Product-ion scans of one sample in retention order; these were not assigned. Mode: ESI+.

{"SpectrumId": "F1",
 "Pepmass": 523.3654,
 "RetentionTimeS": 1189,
 "mz": [160.1223, 173.0962, 173.1276, 201.1637, 205.0925, 320.8687, 395.7193, 405.1344, 433.3436, 455.0204, 455.3034, 465.3737, 467.1407, 483.3830, 484.3892, 493.3729, 502.4029, 517.6900],
 "intensity": [13, 14, 12, 16, 14, 15, 12, 12, 24, 16, 13, 31, 12, 100, 43, 27, 14, 15]}

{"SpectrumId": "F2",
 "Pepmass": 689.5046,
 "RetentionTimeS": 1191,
 "mz": [124.1195, 219.2087, 226.9509, 230.9246, 298.9247, 341.3765, 362.9301, 420.8887, 534.2824, 534.3836, 553.0677, 574.9471, 616.7818, 620.4252, 669.1933, 669.2705, 687.1213, 687.5839],
 "intensity": [37, 38, 100, 39, 39, 37, 51, 39, 38, 36, 39, 38, 35, 50, 41, 35, 41, 45]}

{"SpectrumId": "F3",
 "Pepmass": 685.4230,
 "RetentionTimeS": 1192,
 "mz": [133.0856, 217.1080, 226.9520, 227.9583, 259.1624, 298.9144, 325.3588, 344.1327, 362.2200, 362.9249, 399.3067, 430.9004, 456.8225, 465.1984, 544.9997, 615.4924, 683.4767, 685.4309],
 "intensity": [13, 13, 16, 12, 12, 13, 14, 13, 13, 18, 12, 19, 13, 14, 13, 13, 22, 100]}

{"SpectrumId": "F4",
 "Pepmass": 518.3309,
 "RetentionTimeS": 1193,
 "mz": [135.0030, 158.9662, 225.2559, 226.9502, 242.9273, 311.9341, 378.9091, 379.9122, 447.9082, 481.3625, 488.3263, 489.2988, 494.9991, 514.7562, 515.3489, 515.5242, 516.3549, 516.4420],
 "intensity": [42, 83, 43, 100, 48, 52, 45, 57, 52, 76, 47, 51, 43, 52, 89, 43, 87, 43]}

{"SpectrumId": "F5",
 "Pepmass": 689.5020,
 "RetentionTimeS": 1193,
 "mz": [165.0843, 173.0678, 217.1010, 226.9517, 247.1520, 247.1770, 265.9807, 301.1455, 329.1544, 330.2386, 358.3031, 469.9204, 557.8487, 671.6320, 686.9556, 687.5015, 687.5712, 687.9680],
 "intensity": [47, 41, 43, 100, 42, 47, 44, 42, 42, 42, 42, 44, 41, 41, 42, 83, 51, 50]}

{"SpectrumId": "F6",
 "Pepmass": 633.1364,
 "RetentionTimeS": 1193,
 "mz": [158.9643, 173.0809, 217.1072, 226.9507, 230.9189, 354.6542, 362.6639, 362.9247, 373.1008, 430.9174, 431.9171, 452.7867, 631.1529, 631.2109, 631.3209, 631.4424, 631.4824, 631.4956],
 "intensity": [44, 11, 14, 100, 12, 11, 11, 61, 14, 49, 14, 11, 15, 12, 15, 24, 14, 18]}

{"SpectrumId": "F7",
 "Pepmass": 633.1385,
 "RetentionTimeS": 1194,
 "mz": [158.9644, 226.9490, 227.9549, 238.1667, 362.9297, 364.9285, 373.0999, 374.1193, 430.9140, 486.8879, 494.3073, 495.3168, 497.0858, 498.9116, 565.1536, 566.8965, 630.1924, 631.4390],
 "intensity": [73, 100, 21, 16, 100, 22, 18, 15, 80, 15, 15, 20, 17, 14, 15, 21, 16, 33]}

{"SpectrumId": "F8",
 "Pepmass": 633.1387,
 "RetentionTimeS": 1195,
 "mz": [140.0841, 140.9571, 158.9636, 173.0757, 226.9516, 247.7807, 359.2258, 362.9285, 430.9135, 483.8842, 498.8986, 520.0020, 610.2935, 614.3074, 631.1794, 631.4396, 631.4575, 633.1481],
 "intensity": [7, 6, 28, 6, 53, 6, 6, 14, 37, 6, 11, 8, 7, 6, 17, 14, 16, 100]}

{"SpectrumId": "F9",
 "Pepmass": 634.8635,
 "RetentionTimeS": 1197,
 "mz": [145.8525, 158.9629, 217.1301, 226.9514, 294.9314, 362.9267, 363.9266, 375.0977, 379.1949, 430.3901, 430.9130, 431.9213, 431.9730, 460.0950, 498.8988, 505.9645, 565.1054, 633.1512],
 "intensity": [12, 47, 12, 93, 20, 88, 12, 12, 11, 11, 100, 27, 12, 11, 35, 14, 15, 76]}

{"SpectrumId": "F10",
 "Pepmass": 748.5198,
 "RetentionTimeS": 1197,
 "mz": [135.0050, 158.9693, 159.9736, 164.0064, 201.0620, 217.0957, 260.2113, 285.2476, 343.2247, 362.9283, 472.8879, 514.8542, 587.4725, 704.7043, 709.3758, 731.5367, 745.5563, 748.5298],
 "intensity": [7, 7, 7, 7, 7, 6, 8, 7, 8, 10, 7, 7, 8, 6, 21, 6, 12, 100]}

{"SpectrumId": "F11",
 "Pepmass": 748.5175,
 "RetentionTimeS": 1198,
 "mz": [149.1302, 217.1009, 226.9455, 226.9749, 364.1201, 407.2243, 430.9149, 447.3051, 464.3101, 477.8744, 480.2791, 488.3824, 524.5097, 551.1034, 610.9036, 709.3584, 710.3645, 711.3892],
 "intensity": [48, 67, 100, 49, 47, 48, 53, 46, 54, 48, 47, 46, 51, 46, 63, 65, 58, 74]}

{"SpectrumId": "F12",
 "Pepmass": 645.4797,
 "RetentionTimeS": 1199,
 "mz": [87.9142, 165.1607, 226.9441, 227.9549, 257.2466, 280.3044, 357.2219, 362.9262, 379.9086, 383.2132, 387.2251, 390.2979, 441.1428, 510.3887, 514.8726, 522.4514, 603.4050, 642.6874],
 "intensity": [79, 67, 67, 75, 95, 86, 71, 98, 81, 68, 71, 100, 67, 70, 89, 65, 71, 68]}

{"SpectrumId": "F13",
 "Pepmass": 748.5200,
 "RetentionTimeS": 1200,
 "mz": [107.0366, 146.1220, 158.9760, 186.0539, 216.9213, 226.9514, 265.9619, 302.9541, 313.9190, 318.2406, 448.9232, 474.9370, 498.3811, 524.3199, 524.5464, 559.9323, 571.7922, 665.3785],
 "intensity": [55, 77, 62, 55, 56, 100, 55, 68, 61, 74, 55, 59, 55, 72, 57, 55, 57, 68]}

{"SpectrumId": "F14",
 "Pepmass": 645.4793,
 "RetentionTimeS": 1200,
 "mz": [158.9674, 192.1739, 197.9753, 217.0993, 225.2018, 226.9510, 231.0759, 276.2010, 294.9326, 371.1530, 378.9163, 391.8370, 399.2153, 441.1430, 498.9072, 642.5581, 643.4145, 643.5211],
 "intensity": [100, 54, 47, 54, 49, 84, 49, 47, 44, 80, 61, 46, 46, 45, 45, 52, 47, 75]}

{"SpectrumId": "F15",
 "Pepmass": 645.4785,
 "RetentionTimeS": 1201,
 "mz": [158.9677, 173.0798, 217.1000, 226.9456, 238.1382, 277.2095, 372.1706, 528.3756, 566.8839, 625.4946, 626.5752, 627.4872, 641.5753, 642.4242, 642.4996, 643.4562, 643.5181, 643.5952],
 "intensity": [62, 64, 60, 100, 46, 56, 58, 50, 58, 60, 50, 55, 48, 54, 72, 48, 54, 50]}

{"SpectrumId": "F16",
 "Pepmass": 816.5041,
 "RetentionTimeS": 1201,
 "mz": [147.0009, 150.1327, 223.0495, 244.2118, 326.1222, 403.2362, 510.8725, 679.5793, 681.5109, 712.5380, 726.3004, 746.4510, 747.9689, 748.5287, 749.5340, 750.5366, 770.5165, 814.7890],
 "intensity": [5, 6, 5, 6, 5, 5, 5, 5, 5, 5, 5, 5, 6, 100, 55, 18, 8, 5]}

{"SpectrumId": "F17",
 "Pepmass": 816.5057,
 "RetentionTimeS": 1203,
 "mz": [150.1307, 226.9500, 369.8921, 441.2977, 483.3665, 498.8956, 737.5638, 748.5324, 748.6617, 749.5345, 749.6453, 750.5431, 751.4636, 751.5439, 770.5144, 771.5159, 772.5148, 816.5118],
 "intensity": [3, 9, 3, 4, 3, 4, 3, 100, 5, 51, 3, 15, 3, 7, 5, 4, 3, 6]}

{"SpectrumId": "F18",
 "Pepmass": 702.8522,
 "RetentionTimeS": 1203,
 "mz": [158.9632, 173.0723, 226.9507, 362.9254, 363.9112, 388.8553, 430.9117, 431.9192, 432.9214, 498.9049, 499.9132, 559.3987, 565.2749, 580.9507, 641.1430, 699.4551, 700.5986, 700.6387],
 "intensity": [24, 10, 100, 48, 11, 10, 76, 12, 16, 23, 13, 9, 10, 13, 10, 16, 12, 13]}

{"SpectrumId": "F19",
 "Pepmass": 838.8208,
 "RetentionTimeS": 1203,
 "mz": [129.9877, 173.0790, 183.1599, 226.9496, 362.9240, 364.9744, 369.2226, 376.2622, 430.9169, 467.3880, 498.8979, 498.9313, 566.8906, 567.9042, 634.8849, 702.8635, 767.3419, 770.8373],
 "intensity": [8, 36, 8, 100, 40, 8, 8, 8, 17, 8, 10, 15, 34, 13, 7, 22, 8, 11]}

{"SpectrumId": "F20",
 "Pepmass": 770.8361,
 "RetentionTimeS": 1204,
 "mz": [64.9180, 129.9202, 158.9666, 206.7753, 226.9520, 263.0933, 287.1611, 362.9264, 430.9099, 433.2992, 490.3563, 498.8976, 566.8857, 567.8894, 623.5439, 634.8940, 702.8505, 767.5220],
 "intensity": [11, 11, 16, 11, 100, 11, 11, 34, 26, 10, 11, 25, 19, 16, 11, 17, 16, 10]}

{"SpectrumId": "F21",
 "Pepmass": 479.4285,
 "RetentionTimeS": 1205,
 "mz": [117.0888, 217.0981, 225.1425, 228.1690, 292.8179, 321.3234, 322.3235, 323.6780, 360.8546, 390.3815, 405.4761, 421.3560, 441.2959, 442.3033, 455.3954, 461.4276, 462.4334, 477.3563],
 "intensity": [19, 21, 19, 19, 19, 63, 27, 26, 20, 21, 22, 32, 44, 33, 26, 100, 70, 20]}

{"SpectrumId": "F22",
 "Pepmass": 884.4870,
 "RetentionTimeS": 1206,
 "mz": [129.9925, 217.1046, 226.9536, 362.9210, 430.9164, 440.3782, 441.2983, 442.2953, 469.3349, 470.3409, 621.4915, 714.9550, 748.5333, 749.5349, 750.5338, 751.5505, 881.6110, 882.3060],
 "intensity": [4, 9, 8, 5, 4, 6, 14, 5, 6, 5, 3, 3, 100, 36, 11, 5, 7, 3]}

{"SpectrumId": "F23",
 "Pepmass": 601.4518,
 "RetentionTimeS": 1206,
 "mz": [158.9637, 173.0816, 181.0171, 275.2061, 294.2732, 362.9286, 411.1584, 430.9131, 454.3287, 495.5917, 518.3380, 521.3875, 533.8591, 560.4786, 563.4227, 597.5038, 598.3800, 599.3665],
 "intensity": [100, 53, 54, 64, 71, 57, 57, 54, 56, 56, 60, 58, 61, 57, 54, 76, 72, 67]}

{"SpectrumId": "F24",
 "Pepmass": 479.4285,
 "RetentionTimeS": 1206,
 "mz": [161.8750, 169.0379, 218.1021, 221.2231, 321.3265, 322.3339, 371.1688, 405.3870, 421.3555, 422.3615, 423.3663, 441.3027, 455.3857, 459.3230, 459.9331, 461.4272, 462.4268, 477.4167],
 "intensity": [16, 15, 17, 15, 27, 25, 19, 34, 25, 26, 17, 61, 19, 16, 17, 100, 61, 39]}

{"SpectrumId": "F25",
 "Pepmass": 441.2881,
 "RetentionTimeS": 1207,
 "mz": [123.1142, 135.1132, 149.1296, 164.1486, 257.2455, 271.2438, 344.2677, 355.2631, 358.1425, 360.3721, 371.1646, 384.3189, 395.3481, 417.9438, 438.2418, 439.1557, 439.2574, 439.3648],
 "intensity": [30, 29, 29, 32, 38, 30, 36, 30, 30, 31, 47, 53, 38, 30, 100, 34, 63, 40]}

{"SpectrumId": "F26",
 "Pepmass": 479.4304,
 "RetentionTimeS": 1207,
 "mz": [125.1057, 131.0493, 217.0999, 225.1387, 226.1390, 226.9484, 343.0428, 343.1165, 403.8397, 421.3614, 422.3633, 441.2970, 441.3917, 461.4249, 462.4239, 477.2697, 477.3590, 479.4367],
 "intensity": [12, 9, 21, 15, 18, 11, 9, 9, 10, 15, 17, 29, 10, 53, 28, 18, 9, 100]}

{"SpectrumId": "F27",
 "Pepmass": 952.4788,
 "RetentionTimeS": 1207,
 "mz": [127.1214, 226.9457, 242.9164, 270.9747, 469.9088, 498.8915, 535.4613, 586.3107, 605.9068, 675.4243, 748.5327, 749.5321, 750.5259, 751.5273, 770.5198, 816.5096, 906.5051, 950.9180],
 "intensity": [6, 19, 7, 6, 6, 6, 9, 6, 6, 6, 100, 32, 15, 10, 10, 10, 7, 6]}

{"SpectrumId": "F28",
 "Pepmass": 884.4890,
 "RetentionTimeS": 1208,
 "mz": [106.9455, 217.1047, 218.0997, 226.9515, 285.0415, 378.9148, 414.2654, 441.2947, 442.2928, 469.3183, 498.8915, 559.2421, 591.2441, 748.5315, 749.5349, 750.5330, 751.5346, 882.6332],
 "intensity": [5, 13, 7, 7, 4, 4, 5, 6, 8, 5, 6, 6, 6, 100, 37, 7, 6, 6]}

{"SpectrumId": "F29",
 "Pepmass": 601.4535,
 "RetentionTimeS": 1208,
 "mz": [117.9512, 129.9875, 158.9597, 197.9718, 226.9333, 226.9571, 311.9427, 314.2424, 333.9510, 446.8577, 556.0844, 564.3472, 584.7750, 598.4708, 598.6408, 599.3276, 599.8790, 601.4615],
 "intensity": [8, 6, 15, 6, 6, 6, 6, 8, 8, 7, 6, 6, 6, 8, 6, 8, 7, 100]}

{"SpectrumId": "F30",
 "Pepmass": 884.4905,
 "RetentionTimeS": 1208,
 "mz": [158.9754, 173.1376, 217.1012, 242.9260, 299.0579, 362.9204, 441.2994, 442.3093, 468.4005, 469.3124, 478.3211, 586.4801, 748.5319, 749.5356, 750.5403, 751.5431, 753.6249, 881.6143],
 "intensity": [4, 4, 10, 5, 5, 5, 9, 6, 4, 4, 5, 4, 100, 53, 12, 6, 5, 6]}

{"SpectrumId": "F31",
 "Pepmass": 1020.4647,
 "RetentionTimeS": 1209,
 "mz": [158.9704, 200.9529, 226.9500, 242.9311, 306.9029, 362.9135, 423.0255, 498.8957, 522.3406, 583.4474, 609.3531, 748.5248, 749.5333, 750.5386, 770.5137, 937.1355, 940.0868, 976.5028],
 "intensity": [11, 13, 19, 14, 10, 10, 10, 15, 10, 11, 11, 100, 49, 14, 13, 10, 9, 12]}

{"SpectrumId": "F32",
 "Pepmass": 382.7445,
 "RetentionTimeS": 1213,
 "mz": [60.0739, 88.0278, 90.8778, 201.0045, 215.1312, 219.9514, 237.0268, 263.1645, 278.1121, 305.8599, 307.2643, 332.2076, 348.4096, 356.2259, 357.2173, 374.2428, 374.7888, 376.2429],
 "intensity": [60, 66, 61, 79, 62, 66, 100, 67, 74, 71, 64, 61, 73, 67, 62, 66, 72, 61]}

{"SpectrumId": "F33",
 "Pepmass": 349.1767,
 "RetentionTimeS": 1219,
 "mz": [92.0084, 152.1224, 188.9315, 192.9606, 227.0810, 232.9338, 242.0121, 251.9427, 253.8450, 263.8708, 264.9356, 283.8708, 287.8923, 303.1891, 304.0319, 328.7309, 343.9586, 347.3704],
 "intensity": [94, 55, 65, 54, 57, 66, 78, 66, 57, 55, 100, 68, 60, 63, 62, 66, 58, 57]}

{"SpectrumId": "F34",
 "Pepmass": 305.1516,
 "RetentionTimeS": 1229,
 "mz": [145.8619, 161.8671, 180.8845, 217.8813, 227.8830, 256.0950, 259.9924, 262.8535, 262.9533, 263.9008, 264.8707, 267.9146, 280.8673, 281.8789, 292.9153, 295.9066, 303.1509, 305.1553],
 "intensity": [4, 4, 5, 4, 4, 4, 4, 13, 4, 6, 4, 4, 7, 4, 4, 4, 4, 100]}

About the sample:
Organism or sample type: Peltigera hymenina (lichen)
Mass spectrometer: maXis
Study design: Surface scrapes from 110 spots of a single Peltigera lichen piece were extracted and analysed by LC-MS/MS to map small molecules and assign them to the microbial producers. The runs are spatial samples of one specimen, with no treatment groups.
Extract: 50:50 acetonitrile/water
Material: lichen surface scrape
Method: UHPLC C18, Maxis Q-TOF, positive ESI
Dataset: Peltigera sp Lichen Average Surface Scrape
